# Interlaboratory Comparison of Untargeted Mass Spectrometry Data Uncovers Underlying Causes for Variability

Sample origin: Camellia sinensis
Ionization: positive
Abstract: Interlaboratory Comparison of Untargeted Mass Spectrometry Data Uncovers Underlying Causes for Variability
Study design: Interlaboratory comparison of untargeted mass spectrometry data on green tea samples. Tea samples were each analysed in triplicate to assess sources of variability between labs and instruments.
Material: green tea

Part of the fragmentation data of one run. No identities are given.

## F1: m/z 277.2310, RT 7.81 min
strong (>30%): 81.071 93.070 95.050 105.071 109.102 121.102 135.117 147.117 149.132 151.112 161.132 165.127 195.931 197.928

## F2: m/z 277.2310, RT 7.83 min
strong (>30%): 93.070 151.112 177.922 195.931 197.924 235.169
medium (5-30%): 79.054 95.050 107.088 149.134 154.904 201.046 231.210 259.207

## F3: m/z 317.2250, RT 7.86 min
strong (>30%): 136.932 234.907
medium (5-30%): 109.101 146.982 216.889 216.902 216.921 219.174 234.875 237.116 279.092 303.240
weak (<5%): 160.115 273.122

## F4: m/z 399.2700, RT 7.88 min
strong (>30%): 199.073 299.162
medium (5-30%): 57.070 83.086 98.985 101.097 143.011 200.077 300.164 357.150
weak (<5%): 102.100 125.001 243.099 358.151

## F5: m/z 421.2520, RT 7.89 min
strong (>30%): 146.982 321.144
medium (5-30%): 203.045 221.055 322.147
weak (<5%): 341.175

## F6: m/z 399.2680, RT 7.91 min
strong (>30%): 199.074 299.163
medium (5-30%): 57.070 83.086 101.096 125.007 143.011 200.080 283.263 319.198 357.148 358.152 359.133
weak (<5%): 129.050

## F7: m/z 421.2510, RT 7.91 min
strong (>30%): 321.145
medium (5-30%): 146.982 189.166 203.045 213.050 219.173 221.052 259.203 266.142 297.087 322.143 341.176 407.328
weak (<5%): 342.175

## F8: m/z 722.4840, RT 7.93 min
strong (>30%): 184.074
medium (5-30%): 185.081
weak (<5%): 541.472

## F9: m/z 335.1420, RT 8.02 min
strong (>30%): 252.883
medium (5-30%): 81.071 93.071 111.045 125.023 151.153 177.114 177.124 179.065 234.876 236.864 254.876 254.887 321.316

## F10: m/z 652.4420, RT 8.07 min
strong (>30%): 184.074
medium (5-30%): 185.078
weak (<5%): 313.277

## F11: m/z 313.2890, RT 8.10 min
strong (>30%): 71.087 81.071 83.086 85.101 91.055 95.087 109.101 136.932 149.024 234.906 257.249
medium (5-30%): 69.071 97.102 123.116

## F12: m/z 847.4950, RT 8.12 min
strong (>30%): 184.074

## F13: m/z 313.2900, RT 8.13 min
strong (>30%): 71.086 81.071 83.086 85.101 95.086 109.101 136.932 234.908 239.239 257.247
medium (5-30%): 57.070 97.102 149.027 258.253

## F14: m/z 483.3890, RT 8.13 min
strong (>30%): 125.097 171.103 227.129
medium (5-30%): 71.085 83.087 85.102 95.086 97.102 155.009 172.105 239.237 311.259 313.275 447.250

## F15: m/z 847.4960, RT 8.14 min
strong (>30%): 184.076 591.224

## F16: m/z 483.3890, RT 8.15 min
strong (>30%): 125.097 171.103 227.129 311.259 313.275
medium (5-30%): 83.086 95.085 97.102 109.102 155.012 239.237 312.257 441.295 447.250

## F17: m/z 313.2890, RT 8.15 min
strong (>30%): 71.086 81.070 83.084 85.102 95.086 97.103 109.102 136.932 149.023 234.908 257.247
medium (5-30%): 57.070 69.070 239.239

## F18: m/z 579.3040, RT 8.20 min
strong (>30%): 353.267
medium (5-30%): 354.270
weak (<5%): 230.995 341.049 355.273 561.272

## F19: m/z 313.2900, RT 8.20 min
strong (>30%): 57.070 71.087 81.070 83.086 85.101 95.086 136.931 149.025 234.909 239.241 257.249
medium (5-30%): 69.070 91.057 109.101

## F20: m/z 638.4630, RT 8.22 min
strong (>30%): 184.074
medium (5-30%): 185.077 601.260

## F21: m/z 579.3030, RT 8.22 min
strong (>30%): 353.266
medium (5-30%): 354.270 563.393
weak (<5%): 230.992 249.006 341.053 355.270 561.275

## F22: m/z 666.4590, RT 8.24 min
strong (>30%): 184.074
medium (5-30%): 185.077
weak (<5%): 184.113

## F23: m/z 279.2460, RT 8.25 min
strong (>30%): 81.071 95.086 109.100 121.101 123.116 135.117 153.127 195.932 197.923 201.052
medium (5-30%): 69.069 107.088 201.039 261.226

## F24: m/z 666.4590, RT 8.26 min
strong (>30%): 184.074
medium (5-30%): 185.077

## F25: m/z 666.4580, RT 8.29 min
strong (>30%): 184.074
medium (5-30%): 185.078

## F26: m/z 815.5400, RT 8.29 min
strong (>30%): 184.070 184.082 313.274
medium (5-30%): 314.275

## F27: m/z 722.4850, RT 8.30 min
strong (>30%): 184.074
medium (5-30%): 185.077 705.488
weak (<5%): 87.040 133.087 177.114 291.229 313.272 317.239 705.442

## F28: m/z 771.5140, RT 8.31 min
strong (>30%): 184.076 611.468

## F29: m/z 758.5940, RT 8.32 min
strong (>30%): 184.074
weak (<5%): 185.072 185.083

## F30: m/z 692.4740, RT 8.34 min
strong (>30%): 184.074
medium (5-30%): 185.077 551.478
weak (<5%): 343.277 462.303 473.300 488.372 595.275 597.485 651.391 652.393 653.399 674.442 677.434

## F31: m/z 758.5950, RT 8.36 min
strong (>30%): 184.074
medium (5-30%): 185.077

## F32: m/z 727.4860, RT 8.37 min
strong (>30%): 184.070 467.369
medium (5-30%): 713.478

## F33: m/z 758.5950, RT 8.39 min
strong (>30%): 184.075
medium (5-30%): 185.077

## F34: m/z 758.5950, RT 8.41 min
strong (>30%): 184.074
medium (5-30%): 185.076

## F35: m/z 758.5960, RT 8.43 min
strong (>30%): 184.074
weak (<5%): 185.077

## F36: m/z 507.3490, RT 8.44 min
strong (>30%): 195.004 313.273 371.163 415.223 424.153 425.150
medium (5-30%): 176.995 372.170 424.138 426.139 426.158 427.147 489.255 490.273

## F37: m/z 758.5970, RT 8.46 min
strong (>30%): 184.074
medium (5-30%): 185.077

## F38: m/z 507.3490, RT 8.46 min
strong (>30%): 176.991 195.003 313.276 371.161 415.224 424.144 426.139 427.145
medium (5-30%): 269.038 372.167 385.114 425.142 428.139 489.263

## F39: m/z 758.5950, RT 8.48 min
strong (>30%): 184.074
medium (5-30%): 185.077
weak (<5%): 719.331

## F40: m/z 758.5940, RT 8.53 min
strong (>30%): 184.074
medium (5-30%): 185.077
weak (<5%): 719.336 720.341

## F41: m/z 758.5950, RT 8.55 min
strong (>30%): 184.074
medium (5-30%): 185.077
weak (<5%): 719.330

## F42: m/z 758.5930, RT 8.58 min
strong (>30%): 184.074
medium (5-30%): 185.077
weak (<5%): 719.334

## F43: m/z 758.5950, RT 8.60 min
strong (>30%): 184.074
medium (5-30%): 185.076
weak (<5%): 719.334

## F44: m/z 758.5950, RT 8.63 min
strong (>30%): 184.074
medium (5-30%): 185.076
weak (<5%): 719.333

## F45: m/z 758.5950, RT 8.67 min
strong (>30%): 184.074
medium (5-30%): 185.077

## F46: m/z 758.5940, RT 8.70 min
strong (>30%): 184.074
medium (5-30%): 185.076

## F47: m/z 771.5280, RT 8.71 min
strong (>30%): 609.450 610.453
medium (5-30%): 184.073 591.442 611.457
weak (<5%): 517.396 595.475 607.439 736.482 753.492 754.519

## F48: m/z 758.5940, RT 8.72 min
strong (>30%): 184.074
medium (5-30%): 185.076

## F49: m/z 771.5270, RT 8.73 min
strong (>30%): 609.450 610.453
medium (5-30%): 184.073 611.458 753.490
weak (<5%): 195.004 371.168 425.211 591.437 595.473 735.486 754.541

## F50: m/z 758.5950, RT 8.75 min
strong (>30%): 184.074
medium (5-30%): 185.078

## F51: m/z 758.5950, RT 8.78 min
strong (>30%): 184.074
medium (5-30%): 185.076

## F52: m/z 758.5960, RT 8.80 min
strong (>30%): 184.074
medium (5-30%): 185.077

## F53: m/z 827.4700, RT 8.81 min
strong (>30%): 184.076 425.215 426.217
medium (5-30%): 794.534 795.539 812.538 827.466
weak (<5%): 409.241 427.220 646.594 778.519 778.553 779.528 813.554

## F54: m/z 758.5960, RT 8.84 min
strong (>30%): 184.074
medium (5-30%): 185.078

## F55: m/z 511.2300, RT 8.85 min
strong (>30%): 339.290
medium (5-30%): 340.298 371.163

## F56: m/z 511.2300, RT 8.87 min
strong (>30%): 339.289
medium (5-30%): 155.011 340.295 371.166 372.166 469.326 471.342 475.279 476.282

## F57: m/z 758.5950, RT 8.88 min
strong (>30%): 184.074
medium (5-30%): 185.077

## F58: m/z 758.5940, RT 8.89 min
strong (>30%): 184.074
medium (5-30%): 185.077

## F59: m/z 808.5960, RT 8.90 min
strong (>30%): 184.074 790.556
medium (5-30%): 185.076 650.437 651.442 690.468 691.472 754.535 772.547 773.552 791.557 794.525
weak (<5%): 792.555

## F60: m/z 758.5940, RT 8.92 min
strong (>30%): 184.074
medium (5-30%): 185.077

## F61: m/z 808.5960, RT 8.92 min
strong (>30%): 184.074 650.437 790.559
medium (5-30%): 185.077 651.442 690.471 772.545 773.553 791.563 792.564 794.531
weak (<5%): 691.477 793.523

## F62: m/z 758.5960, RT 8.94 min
strong (>30%): 184.074
medium (5-30%): 185.077

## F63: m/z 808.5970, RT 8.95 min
strong (>30%): 184.074 650.438
medium (5-30%): 185.076 651.443 690.471 772.547 773.552 790.558 791.558 794.532
weak (<5%): 652.439 691.485 754.528 792.577

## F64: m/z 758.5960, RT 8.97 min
strong (>30%): 184.074
medium (5-30%): 185.077
weak (<5%): 227.128 245.139 313.274 483.367

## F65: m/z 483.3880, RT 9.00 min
strong (>30%): 125.098 171.101 219.174 227.127 439.319 441.299 442.302 471.350
medium (5-30%): 97.102 239.240 313.283 440.327 467.313 468.319

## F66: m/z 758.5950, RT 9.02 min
strong (>30%): 184.074
medium (5-30%): 185.078

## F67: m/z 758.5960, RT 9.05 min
strong (>30%): 184.074
medium (5-30%): 185.077

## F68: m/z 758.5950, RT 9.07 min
strong (>30%): 184.074
medium (5-30%): 185.078

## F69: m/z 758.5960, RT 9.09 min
strong (>30%): 184.074
medium (5-30%): 185.077

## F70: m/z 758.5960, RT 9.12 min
strong (>30%): 184.074
medium (5-30%): 185.078

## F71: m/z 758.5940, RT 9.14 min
strong (>30%): 184.074
medium (5-30%): 185.077

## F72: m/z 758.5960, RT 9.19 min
strong (>30%): 184.074
medium (5-30%): 185.077

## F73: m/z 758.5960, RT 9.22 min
strong (>30%): 184.074
medium (5-30%): 185.077

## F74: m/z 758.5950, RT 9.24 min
strong (>30%): 184.074
medium (5-30%): 185.078

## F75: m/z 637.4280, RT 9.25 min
strong (>30%): 89.061 133.086 191.066 283.271 311.286 371.231 385.366 424.787 460.241 469.356 535.385 597.427 621.438 623.505

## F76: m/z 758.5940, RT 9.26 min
strong (>30%): 184.074
medium (5-30%): 185.077

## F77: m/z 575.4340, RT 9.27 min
strong (>30%): 69.070 83.085 89.061 95.084 111.118 123.117 137.138 151.147 239.227 239.241 491.094 534.321 536.572 537.340

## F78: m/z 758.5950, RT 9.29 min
strong (>30%): 184.074
medium (5-30%): 185.077

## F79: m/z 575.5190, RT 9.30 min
strong (>30%): 83.085 97.101 123.118 239.237 263.236 265.252 533.458
medium (5-30%): 57.071 69.072 137.134 165.168 266.255 495.112 536.562

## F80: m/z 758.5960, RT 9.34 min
strong (>30%): 184.074
medium (5-30%): 185.077

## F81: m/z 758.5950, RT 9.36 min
strong (>30%): 184.074
medium (5-30%): 185.078

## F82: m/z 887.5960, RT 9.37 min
strong (>30%): 591.260 592.263 609.269 869.558 870.560
medium (5-30%): 593.270 608.265 610.272 611.278 871.565
weak (<5%): 575.263 607.244 607.273 872.481

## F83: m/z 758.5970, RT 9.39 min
strong (>30%): 184.074
medium (5-30%): 185.077

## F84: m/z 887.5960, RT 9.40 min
strong (>30%): 591.261 592.264 609.270 869.554
medium (5-30%): 593.268 608.261 610.272 870.561 871.564
weak (<5%): 531.241 575.260 607.254 611.240 611.281

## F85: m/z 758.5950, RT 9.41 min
strong (>30%): 184.074
medium (5-30%): 185.077

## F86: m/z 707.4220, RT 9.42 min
strong (>30%): 707.398
weak (<5%): 706.511 707.317 707.481

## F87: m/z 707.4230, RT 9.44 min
strong (>30%): 707.397
weak (<5%): 706.509 707.315 707.478

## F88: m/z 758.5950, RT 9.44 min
strong (>30%): 184.074
medium (5-30%): 185.078

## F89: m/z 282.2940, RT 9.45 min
strong (>30%): 83.085 97.101 114.092 135.120 149.133 247.242 265.253
medium (5-30%): 69.069 81.070 95.087 100.076 111.119 121.103 163.149

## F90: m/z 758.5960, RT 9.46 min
strong (>30%): 184.074
medium (5-30%): 185.077

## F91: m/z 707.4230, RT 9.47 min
strong (>30%): 707.399
medium (5-30%): 707.494
weak (<5%): 706.508 707.109 707.138
